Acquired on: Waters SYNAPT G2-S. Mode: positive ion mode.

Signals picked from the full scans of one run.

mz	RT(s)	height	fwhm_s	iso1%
362.982	250	1.7e2	8	-
801.232	250	1.5e2	6	-
688.194	250	1.5e2	9	-
324.990	250	1.5e2	6	-
144.102	250	1.4e2	14	-
157.134	250	1.3e2	18	-
243.020	251	2.1e2	9	-
125.090	251	1.8e2	7	-
188.173	251	1.6e2	11	-
148.086	251	1.4e2	6	-
126.055	252	3.8e2	8	-
242.983	252	2.7e2	10	-
382.994	252	1.7e2	10	-
333.004	252	1.5e2	15	-
102.968	253	2.4e2	5	-
693.170	253	1.5e2	4	-
663.449	254	1.2e2	13	-
487.505	255	3.9e2	28	-
198.978	255	1.9e2	11	-
570.598	255	1.4e2	12	-
143.019	256	3.6e2	44	-
710.211	256	2.7e2	19	-
376.931	257	3.6e2	6	-
136.940	257	3.5e2	5	-
375.214	257	3.5e2	8	30
226.180	257	1.5e2	8	-
160.901	258	3.7e2	8	-
294.927	258	2.2e2	5	-
436.943	258	1.9e2	13	-
165.050	258	1.8e2	23	-
460.477	258	1.5e2	9	-
612.179	258	1.5e2	18	-
516.537	258	1.4e2	19	-
225.158	258	1.3e2	12	-
376.357	258	1.3e2	12	-
360.956	260	3.6e2	16	-
271.167	260	1.3e2	6	-
779.145	260	1.3e2	7	-
429.237	261	1.9e2	16	-
182.997	261	1.5e2	11	-
685.207	262	2.7e2	10	-
346.307	262	1.4e2	19	-
405.995	262	1.4e2	16	-
199.180	262	1.2e2	14	-
188.176	263	2.4e2	27	-
711.204	263	2.0e2	22	-
753.238	263	1.8e2	6	-
258.276	263	1.7e2	22	-
184.994	263	1.4e2	32	-
156.065	264	2.2e2	9	-
128.955	264	1.5e2	5	-
226.108	265	1.7e2	5	-
145.028	265	1.7e2	27	-
436.945	265	1.4e2	7	-
344.986	266	2.2e2	8	-
284.047	266	2.0e2	7	-
309.009	266	1.7e2	23	-
551.629	266	1.6e2	40	-
101.020	266	1.5e2	14	-
160.045	266	1.3e2	7	-
398.974	266	1.3e2	17	-
338.970	267	3.8e2	6	-
836.241	267	1.8e2	8	-
148.086	267	1.7e2	15	-
187.126	267	1.5e2	30	-
799.253	268	2.1e2	10	-
261.130	268	1.2e2	12	-
231.123	268	1.2e2	9	-
213.113	269	2.5e2	8	-
227.007	271	4.1e2	26	-
338.965	271	3.5e2	20	-
198.978	271	2.9e2	8	-
308.013	271	2.6e2	19	-
389.014	271	2.5e2	10	-
247.166	271	2.2e2	6	-
421.969	271	1.2e2	8	-
243.019	272	2.5e2	15	-
420.970	272	2.5e2	17	-
103.076	272	1.8e2	18	-
125.091	272	1.2e2	11	-
226.010	274	4.5e2	30	-
833.241	274	3.8e2	17	-
329.008	274	2.6e2	9	-
181.170	274	2.1e2	6	-
208.172	274	2.0e2	8	-
158.012	274	1.9e2	43	-
214.953	274	1.7e2	23	-
102.009	274	1.5e2	40	-
144.927	274	1.3e2	11	-
382.994	274	1.2e2	16	-
459.474	275	3.8e2	17	-
344.981	275	3.1e2	8	-
248.006	275	2.0e2	12	-
116.986	275	1.6e2	35	-
762.214	275	1.5e2	13	-
359.238	276	2.7e2	5	-
323.990	276	2.3e2	15	-
165.051	276	2.1e2	13	-
165.111	276	1.9e2	12	-
248.151	276	1.2e2	10	-
